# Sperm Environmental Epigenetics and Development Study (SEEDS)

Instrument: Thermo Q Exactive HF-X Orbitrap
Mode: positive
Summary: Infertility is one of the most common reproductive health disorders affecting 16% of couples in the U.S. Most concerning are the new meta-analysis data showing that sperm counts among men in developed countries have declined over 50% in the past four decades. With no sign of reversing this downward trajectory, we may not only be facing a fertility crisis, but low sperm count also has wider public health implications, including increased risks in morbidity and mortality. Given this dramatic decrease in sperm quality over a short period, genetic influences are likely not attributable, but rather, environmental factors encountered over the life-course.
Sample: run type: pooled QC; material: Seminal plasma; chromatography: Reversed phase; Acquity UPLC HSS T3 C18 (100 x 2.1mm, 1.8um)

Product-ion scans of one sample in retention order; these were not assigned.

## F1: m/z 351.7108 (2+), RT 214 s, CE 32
picco 86.0965: 999 / picco 185.1650: 926 / picco 129.1024: 837 / picco 490.2626: 542
picco 72.0808: 376 / picco 213.1599: 257 / picco 186.1236: 223 / picco 84.0805: 208
picco 344.1922: 150 / picco 257.1629: 120 / picco 186.1673: 81 / picco 110.0710: 80
picco 491.2620: 70 / picco 234.1081: 70 / picco 419.2234: 68 / picco 130.0651: 56
picco 147.0759: 53 / picco 171.1122: 50 / picco 362.2096: 47 / picco 130.1055: 45
picco 185.2028: 42 / picco 87.1001: 42 / picco 472.2470: 40 / picco 84.0442: 36
picco 88.0390: 35 / picco 295.1613: 34 / picco 589.3329: 34 / picco 187.1249: 34

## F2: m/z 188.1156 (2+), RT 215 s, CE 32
picco 70.0288: 999 / picco 129.1025: 837 / picco 84.0808: 785 / picco 86.0965: 518
picco 260.1969: 488 / picco 74.0237: 258 / picco 147.1132: 234 / picco 243.1712: 176
picco 117.0739: 87 / picco 69.0697: 82 / picco 101.1071: 79 / picco 116.0711: 72
picco 130.0863: 68 / picco 143.1268: 66 / picco 132.1027: 65 / picco 87.1000: 62
picco 173.9934: 62 / picco 226.1221: 61 / picco 101.0710: 61 / picco 261.2015: 58
picco 130.1060: 44 / picco 198.1241: 42 / picco 102.0761: 42 / picco 148.1172: 41
picco 85.0848: 37 / picco 88.0390: 35 / picco 142.1241: 32 / picco 197.1666: 30

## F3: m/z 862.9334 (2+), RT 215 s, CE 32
picco 862.9395: 999 / picco 755.8701: 421 / picco 187.1441: 276 / picco 756.3598: 255
picco 129.1022: 124 / picco 756.8484: 69 / picco 261.1556: 60 / picco 332.1942: 57
picco 747.3555: 52 / picco 216.0979: 46 / picco 854.4285: 42 / picco 295.1405: 41
picco 157.0972: 41 / picco 746.8690: 36 / picco 812.4344: 35 / picco 853.9357: 33
picco 675.3795: 33 / picco 215.1390: 32 / picco 313.1503: 31 / picco 185.0919: 31
picco 1510.7338: 30 / picco 442.1852: 29 / picco 258.1081: 28 / picco 226.1207: 27
picco 147.1129: 27 / picco 142.1228: 25 / picco 460.2935: 23 / picco 241.0815: 23

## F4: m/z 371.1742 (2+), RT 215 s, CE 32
picco 84.0808: 999 / picco 110.0714: 950 / picco 120.0812: 729 / picco 364.4826: 699
picco 130.0674: 652 / picco 106.0495: 637 / picco 349.8050: 607 / picco 344.1366: 536
picco 364.8156: 466 / picco 129.1028: 442 / picco 350.1419: 420 / picco 60.0448: 411
picco 215.5627: 370 / picco 70.0653: 278 / picco 86.0965: 276 / picco 87.0557: 272
picco 358.8128: 256 / picco 194.0398: 250 / picco 418.6752: 233 / picco 156.0767: 229
picco 84.0447: 223 / picco 355.8125: 221 / picco 130.0870: 215 / picco 348.1762: 214
picco 88.0394: 197 / picco 353.1603: 192 / picco 282.6433: 188 / picco 343.8023: 180

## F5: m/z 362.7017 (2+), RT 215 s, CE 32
picco 86.0965: 999 / picco 187.1454: 797 / picco 512.2442: 653 / picco 185.1644: 630
picco 362.7039: 569 / picco 110.0715: 471 / picco 88.0388: 308 / picco 201.1229: 301
picco 84.0808: 284 / picco 129.1021: 250 / picco 215.1360: 224 / picco 84.0442: 204
picco 72.0808: 199 / picco 213.1610: 192 / picco 87.0554: 183 / picco 120.0814: 169
picco 302.7980: 152 / picco 384.1862: 148 / picco 279.1445: 133 / picco 106.0496: 121
picco 276.1679: 117 / picco 513.2393: 116 / picco 474.0932: 113 / picco 345.1427: 107
picco 288.4711: 101 / picco 216.2607: 100 / picco 229.1183: 98 / picco 357.4948: 92

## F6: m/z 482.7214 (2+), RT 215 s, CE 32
picco 110.0714: 999 / picco 136.0755: 244 / picco 209.1398: 213 / picco 84.0444: 190
picco 482.7274: 122 / picco 237.1344: 100 / picco 182.0815: 92 / picco 164.1179: 89
picco 72.0808: 85 / picco 165.0548: 73 / picco 478.7119: 58 / picco 84.0809: 57
picco 253.0930: 57 / picco 478.4679: 56 / picco 88.0395: 55 / picco 83.0606: 50
picco 111.0750: 49 / picco 352.1631: 48 / picco 247.1068: 47 / picco 334.1543: 42
picco 293.1131: 41 / picco 138.0659: 40 / picco 478.9644: 39 / picco 159.0765: 39
picco 101.0711: 39 / picco 129.1019: 37 / picco 70.0654: 37 / picco 87.0556: 35

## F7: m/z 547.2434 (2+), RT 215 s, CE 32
picco 547.2391: 999 / picco 110.0715: 234 / picco 483.1961: 186 / picco 129.1021: 157
picco 84.0808: 111 / picco 705.7820: 77 / picco 538.7280: 69 / picco 483.6976: 61
picco 538.2423: 58 / picco 84.0443: 57 / picco 119.0814: 57 / picco 611.2317: 50
picco 648.7565: 49 / picco 252.0611: 49 / picco 668.2493: 49 / picco 541.5582: 44
picco 504.1439: 39 / picco 474.1938: 38 / picco 532.5563: 38 / picco 230.1130: 36
picco 668.7587: 35 / picco 253.0930: 34 / picco 209.1424: 31 / picco 687.7693: 28
picco 432.7163: 28 / picco 474.6830: 27 / picco 101.0710: 27 / picco 522.2169: 26

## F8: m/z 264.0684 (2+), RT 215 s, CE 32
picco 264.0679: 999 / picco 84.0445: 865 / picco 219.0532: 754 / picco 241.0655: 706
picco 102.0550: 529 / picco 242.0549: 521 / picco 114.0661: 415 / picco 255.0643: 351
picco 232.0603: 279 / picco 308.0575: 213 / picco 241.5683: 172 / picco 290.0461: 166
picco 354.0627: 165 / picco 233.0490: 162 / picco 130.0491: 157 / picco 210.0471: 154
picco 336.0540: 128 / picco 242.5565: 122 / picco 225.0164: 86 / picco 120.0813: 82
picco 115.0384: 81 / picco 442.8062: 79 / picco 309.0610: 78 / picco 219.5533: 78
picco 251.0317: 75 / picco 223.0430: 72 / picco 53.4627: 70 / picco 70.0646: 69

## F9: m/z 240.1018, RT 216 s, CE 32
picco 240.1031: 999 / picco 226.0483: 43 / picco 227.0231: 25 / picco 229.0027: 23
picco 129.1024: 18 / picco 181.9188: 15 / picco 60.0211: 12

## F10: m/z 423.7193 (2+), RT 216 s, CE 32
picco 110.0714: 999 / picco 414.7137: 530 / picco 423.7197: 503 / picco 84.0443: 379
picco 159.0769: 285 / picco 136.0767: 242 / picco 334.1526: 220 / picco 415.2116: 164
picco 88.0394: 153 / picco 352.1630: 145 / picco 209.1414: 143 / picco 84.0808: 140
picco 367.1750: 134 / picco 124.0395: 119 / picco 70.0656: 116 / picco 237.1376: 111
picco 141.0676: 109 / picco 358.1747: 104 / picco 129.1031: 93 / picco 101.0712: 89
picco 182.0813: 87 / picco 187.0712: 85 / picco 497.2116: 81 / picco 164.1190: 81
picco 72.0812: 80 / picco 405.7067: 68 / picco 502.8976: 68 / picco 99.0550: 66

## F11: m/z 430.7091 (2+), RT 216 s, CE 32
picco 152.0569: 999 / picco 110.0719: 157 / picco 298.1155: 121 / picco 70.0651: 109
picco 84.0447: 83 / picco 136.0751: 44 / picco 153.0603: 43 / picco 84.0806: 37
picco 129.1017: 34 / picco 416.1717: 26 / picco 406.1715: 26 / picco 209.1400: 21

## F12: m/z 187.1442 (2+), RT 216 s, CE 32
picco 86.0965: 999 / picco 101.0711: 772 / picco 187.1443: 682 / picco 142.1229: 569
picco 116.0707: 507 / picco 172.9922: 299 / picco 147.1130: 273 / picco 143.1183: 227
picco 129.1023: 220 / picco 74.0600: 203 / picco 130.0865: 198 / picco 84.0808: 141
picco 84.0443: 136 / picco 124.1120: 126 / picco 69.0699: 120 / picco 58.0655: 114
picco 154.9834: 101 / picco 56.0497: 98 / picco 260.1975: 82 / picco 80.9456: 80
picco 126.0921: 73 / picco 126.1276: 69 / picco 73.0394: 55 / picco 70.0651: 52
picco 159.9837: 51 / picco 98.0963: 50 / picco 144.9977: 46 / picco 116.9663: 38

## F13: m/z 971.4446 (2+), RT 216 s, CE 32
picco 971.4373: 999 / picco 209.1398: 171 / picco 237.1344: 86 / picco 164.1182: 83
picco 962.9307: 54 / picco 652.2690: 50 / picco 1290.6022: 47 / picco 352.1615: 41
picco 1038.5327: 40 / picco 334.1517: 39 / picco 962.4335: 39 / picco 963.4249: 34
picco 253.0930: 29 / picco 1291.6078: 25 / picco 853.3794: 24 / picco 904.3456: 21
picco 1705.7152: 19 / picco 1039.5416: 17 / picco 653.2896: 16 / picco 1153.5734: 16
picco 1590.7015: 15 / picco 853.8810: 15 / picco 1706.7382: 14 / picco 880.9194: 14
picco 138.0662: 14 / picco 192.1138: 14 / picco 881.3992: 14 / picco 423.1985: 13

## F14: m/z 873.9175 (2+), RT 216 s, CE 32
picco 873.9182: 999 / picco 766.8596: 175 / picco 187.1443: 161 / picco 767.3489: 91
picco 1532.6776: 47 / picco 865.4059: 39 / picco 758.3460: 37 / picco 864.9139: 30
picco 129.1025: 29 / picco 702.8149: 26 / picco 694.2935: 25 / picco 809.8813: 24
picco 1533.6777: 22 / picco 757.8589: 22 / picco 693.8071: 19 / picco 332.1935: 18
picco 261.1559: 17 / picco 627.7808: 17 / picco 693.2740: 15 / picco 142.1226: 15
picco 157.0967: 14 / picco 215.1398: 14 / picco 718.3328: 13 / picco 601.2653: 13
picco 834.4243: 13 / picco 1091.5146: 12 / picco 636.7770: 12 / picco 810.3795: 12

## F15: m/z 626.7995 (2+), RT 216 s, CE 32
picco 626.8001: 999 / picco 136.0758: 140 / picco 562.7698: 99 / picco 618.2894: 57
picco 563.2731: 47 / picco 553.7664: 38 / picco 617.7966: 33 / picco 432.2185: 31
picco 112.0866: 26 / picco 147.0769: 23 / picco 536.7581: 22 / picco 175.1185: 22
picco 821.3798: 21 / picco 303.1787: 20 / picco 233.1287: 18 / picco 975.4297: 18
picco 554.2604: 18 / picco 618.7825: 17 / picco 304.1657: 17 / picco 115.0864: 16
picco 157.0987: 15 / picco 286.1506: 14 / picco 119.0493: 14 / picco 604.2880: 14
picco 545.2659: 13 / picco 472.7280: 13 / picco 130.0502: 13 / picco 662.3128: 13

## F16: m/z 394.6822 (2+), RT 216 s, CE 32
picco 60.0447: 999 / picco 503.2610: 664 / picco 147.0766: 569 / picco 102.0551: 526
picco 494.7479: 319 / picco 129.0661: 313 / picco 546.7773: 302 / picco 84.0445: 254
picco 175.0714: 219 / picco 503.7623: 201 / picco 110.0718: 185 / picco 74.0602: 170
picco 538.2620: 138 / picco 502.7637: 118 / picco 70.0650: 117 / picco 547.2742: 117
picco 116.0708: 115 / picco 459.7455: 102 / picco 495.2451: 97 / picco 148.0810: 88
picco 86.0963: 83 / picco 494.2560: 83 / picco 446.2391: 82 / picco 385.6855: 75
picco 344.6990: 70 / picco 451.2317: 70 / picco 112.0875: 69 / picco 551.7692: 68

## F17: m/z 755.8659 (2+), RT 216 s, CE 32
picco 755.8696: 999 / picco 129.1024: 96 / picco 110.0715: 70 / picco 747.3536: 60
picco 746.8675: 55 / picco 261.1559: 39 / picco 216.0978: 35 / picco 332.1945: 33
picco 157.0974: 32 / picco 295.1394: 28 / picco 147.1131: 24 / picco 682.8124: 22
picco 675.3772: 22 / picco 691.8198: 21 / picco 812.4452: 20 / picco 105.0664: 20
picco 226.1212: 20 / picco 258.1089: 20 / picco 442.1884: 19 / picco 683.3134: 18
picco 130.0866: 16 / picco 185.0916: 16 / picco 241.0826: 16 / picco 313.1495: 16
picco 460.2902: 15 / picco 240.0910: 15 / picco 707.3452: 15 / picco 836.3666: 14

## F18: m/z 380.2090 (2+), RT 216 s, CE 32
picco 380.2102: 999 / picco 323.6677: 429 / picco 287.1768: 145 / picco 222.6557: 114
picco 159.0767: 107 / picco 324.1672: 106 / picco 84.0443: 104 / picco 141.0665: 101
picco 70.0652: 96 / picco 230.6371: 87 / picco 102.0548: 82 / picco 86.0964: 70
picco 110.0717: 55 / picco 130.0505: 53 / picco 206.0822: 51 / picco 112.0873: 48
picco 175.1194: 45 / picco 287.6802: 41 / picco 136.0761: 39 / picco 166.1138: 39
picco 556.3113: 38 / picco 162.0929: 37 / picco 187.0717: 36 / picco 147.0443: 35
picco 371.6984: 34 / picco 115.0871: 31 / picco 107.0495: 26 / picco 160.0768: 26

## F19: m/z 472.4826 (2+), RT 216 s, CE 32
picco 187.1442: 999 / picco 70.0653: 779 / picco 110.0717: 379 / picco 129.1026: 251
picco 101.0711: 237 / picco 84.0809: 229 / picco 105.0658: 226 / picco 84.0445: 198
picco 540.2540: 164 / picco 414.4493: 156 / picco 215.1395: 147 / picco 86.0963: 142
picco 216.0987: 133 / picco 540.5853: 105 / picco 414.6944: 100 / picco 546.2581: 93
picco 512.5803: 85 / picco 157.0987: 85 / picco 512.2493: 84 / picco 540.9279: 78
picco 142.1242: 76 / picco 552.5954: 74 / picco 599.7948: 72 / picco 188.1474: 72
picco 530.5756: 68 / picco 181.0625: 66 / picco 74.0595: 65 / picco 129.0671: 64

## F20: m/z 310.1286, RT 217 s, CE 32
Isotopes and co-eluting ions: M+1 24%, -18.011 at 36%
picco 310.1264: 999 / picco 264.1226: 646 / picco 120.0808: 441 / picco 292.1184: 409
picco 136.0762: 236 / picco 246.1134: 213 / picco 147.0772: 189 / picco 220.0967: 173
picco 213.1229: 157 / picco 91.0546: 154 / picco 174.0910: 152 / picco 166.0857: 139
picco 130.0500: 134 / picco 244.0944: 112 / picco 232.0961: 109 / picco 70.0653: 102
picco 84.0444: 98 / picco 162.0916: 93 / picco 144.0801: 91 / picco 85.0283: 77
picco 186.0916: 77 / picco 127.0392: 71 / picco 132.0804: 68 / picco 146.0964: 65
picco 208.0962: 63 / picco 192.1061: 62 / picco 103.0545: 59 / picco 131.0496: 58

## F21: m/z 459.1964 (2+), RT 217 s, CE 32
picco 129.1021: 999 / picco 450.7312: 731 / picco 229.0818: 669 / picco 185.0923: 621
picco 84.0446: 596 / picco 102.0560: 491 / picco 84.0805: 485 / picco 661.3183: 382
picco 262.1397: 380 / picco 86.0963: 326 / picco 70.0653: 325 / picco 101.0706: 314
picco 72.0808: 273 / picco 240.1346: 261 / picco 213.0876: 248 / picco 110.0714: 230
picco 74.0601: 214 / picco 257.0767: 214 / picco 451.2301: 197 / picco 203.1026: 176
picco 239.1505: 163 / picco 373.1730: 160 / picco 402.2226: 148 / picco 145.0608: 142
picco 128.0348: 118 / picco 414.7348: 116 / picco 546.2897: 116 / picco 187.1429: 113

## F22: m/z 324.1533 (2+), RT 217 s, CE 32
picco 187.1079: 999 / picco 433.2009: 543 / picco 70.0649: 405 / picco 72.0806: 391
picco 84.0442: 314 / picco 102.0550: 284 / picco 88.0394: 264 / picco 112.0874: 212
picco 301.6857: 202 / picco 127.0869: 154 / picco 130.0507: 147 / picco 142.0854: 145
picco 84.0808: 144 / picco 110.0714: 143 / picco 278.6874: 138 / picco 166.1140: 135
picco 415.1842: 123 / picco 115.0859: 121 / picco 95.0607: 107 / picco 129.1018: 106
picco 416.1691: 103 / picco 59.0509: 102 / picco 636.0402: 101 / picco 237.9000: 98
picco 230.6337: 96 / picco 61.9714: 95 / picco 157.1065: 93 / picco 102.8267: 92

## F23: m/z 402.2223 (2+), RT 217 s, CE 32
picco 402.2219: 999 / picco 345.6799: 406 / picco 74.0601: 290 / picco 287.1771: 163
picco 222.6559: 131 / picco 84.0444: 130 / picco 70.0652: 123 / picco 203.1026: 116
picco 230.6350: 100 / picco 346.1809: 98 / picco 166.1137: 95 / picco 102.0550: 85
picco 112.0872: 78 / picco 175.1191: 73 / picco 86.0964: 69 / picco 140.0696: 65
picco 323.6669: 59 / picco 115.0867: 58 / picco 56.0498: 57 / picco 231.0972: 46
picco 380.2111: 44 / picco 185.0918: 38 / picco 168.0654: 37 / picco 287.6784: 34
picco 556.3196: 32 / picco 159.0761: 30 / picco 141.0658: 27 / picco 393.7086: 26

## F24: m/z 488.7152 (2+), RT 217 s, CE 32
picco 110.0713: 999 / picco 84.0448: 740 / picco 102.0553: 739 / picco 259.0909: 654
picco 148.0605: 616 / picco 130.0502: 449 / picco 129.1018: 429 / picco 70.0653: 402
picco 241.0826: 399 / picco 324.1187: 364 / picco 84.0806: 311 / picco 213.0872: 248
picco 101.0711: 243 / picco 209.1388: 230 / picco 136.0764: 218 / picco 342.1266: 209
picco 187.0710: 207 / picco 432.7121: 206 / picco 624.1416: 200 / picco 185.0910: 195
picco 141.0653: 193 / picco 140.0714: 183 / picco 86.0959: 171 / picco 72.0808: 169
picco 239.1459: 157 / picco 509.6541: 153 / picco 195.0755: 149 / picco 190.8010: 145

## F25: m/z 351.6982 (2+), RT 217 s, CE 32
picco 351.6981: 999 / picco 295.1562: 454 / picco 84.0445: 269 / picco 102.0550: 135
picco 86.0965: 118 / picco 70.0652: 117 / picco 286.1512: 114 / picco 222.6558: 111
picco 287.1796: 108 / picco 295.6576: 107 / picco 343.1873: 102 / picco 286.6451: 95
picco 342.6929: 91 / picco 166.1138: 85 / picco 112.0870: 84 / picco 313.1686: 78
picco 230.6353: 73 / picco 175.1191: 63 / picco 115.0867: 51 / picco 288.2031: 35
picco 195.0765: 32 / picco 256.6271: 32 / picco 313.6671: 27 / picco 241.0813: 27
picco 287.6785: 25 / picco 290.1655: 25 / picco 343.6862: 23 / picco 71.0491: 23

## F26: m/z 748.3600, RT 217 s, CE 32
picco 70.0653: 999 / picco 110.0720: 477 / picco 129.1022: 392 / picco 101.0715: 306
picco 374.3395: 250

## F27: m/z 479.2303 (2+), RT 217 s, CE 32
picco 479.2305: 999 / picco 110.0714: 632 / picco 253.0931: 545 / picco 421.7174: 278
picco 705.3680: 198 / picco 225.0980: 194 / picco 470.2257: 163 / picco 590.3401: 154
picco 84.0445: 150 / picco 236.0658: 146 / picco 84.0810: 139 / picco 470.7252: 137
picco 577.2724: 126 / picco 462.2431: 120 / picco 415.1828: 109 / picco 130.0478: 102
picco 422.2177: 97 / picco 368.1211: 97 / picco 235.0820: 95 / picco 129.1023: 95
picco 147.0762: 83 / picco 136.0759: 79 / picco 175.1192: 72 / picco 87.0554: 71
picco 357.6694: 68 / picco 166.0595: 67 / picco 406.1734: 64 / picco 70.0653: 63

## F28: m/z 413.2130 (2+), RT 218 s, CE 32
picco 413.2125: 999 / picco 347.6655: 235 / picco 356.6685: 79 / picco 404.2100: 67
picco 404.7181: 62 / picco 348.1654: 62 / picco 391.1974: 62 / picco 70.0651: 48
picco 112.0862: 36 / picco 326.6542: 32 / picco 203.1024: 29 / picco 672.3348: 26
picco 115.0864: 26 / picco 231.0988: 26 / picco 175.1185: 25 / picco 803.4232: 23
picco 391.6941: 22 / picco 110.0711: 21 / picco 357.1737: 21 / picco 405.1993: 21
picco 630.3264: 21 / picco 253.0771: 19 / picco 84.0804: 15 / picco 102.0554: 14
picco 271.1829: 14 / picco 325.6496: 14 / picco 279.1557: 14 / picco 392.1922: 13

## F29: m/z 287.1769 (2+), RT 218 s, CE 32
picco 287.1771: 999 / picco 230.6351: 582 / picco 84.0444: 140 / picco 86.0964: 140
picco 70.0653: 133 / picco 231.1360: 104 / picco 221.6303: 102 / picco 222.6572: 88
picco 112.0871: 87 / picco 175.1197: 82 / picco 248.6472: 74 / picco 278.1730: 67
picco 278.6663: 67 / picco 222.1242: 63 / picco 166.1139: 56 / picco 225.6438: 50
picco 102.0550: 48 / picco 209.0929: 47 / picco 154.0601: 45 / picco 115.0876: 41
picco 268.1434: 31 / picco 269.1234: 30 / picco 269.6578: 29 / picco 181.0982: 28
picco 272.1730: 27 / picco 213.1171: 25 / picco 257.6530: 23 / picco 192.1065: 23

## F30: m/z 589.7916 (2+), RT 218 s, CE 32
picco 589.7917: 999 / picco 581.2806: 285 / picco 187.1443: 189 / picco 581.7756: 131
picco 777.8516: 96 / picco 775.8433: 81 / picco 147.0767: 68 / picco 532.7657: 68
picco 110.0713: 57 / picco 129.1023: 53 / picco 545.2860: 52 / picco 102.0556: 48
picco 84.0809: 45 / picco 112.0500: 42 / picco 129.0668: 41 / picco 86.0961: 41
picco 467.2204: 38 / picco 175.0716: 38 / picco 84.0441: 36 / picco 518.9017: 35
picco 778.3495: 34 / picco 157.0613: 33 / picco 188.1476: 31 / picco 776.3483: 30
picco 101.0710: 29 / picco 517.5629: 25 / picco 713.8121: 24 / picco 572.2715: 24
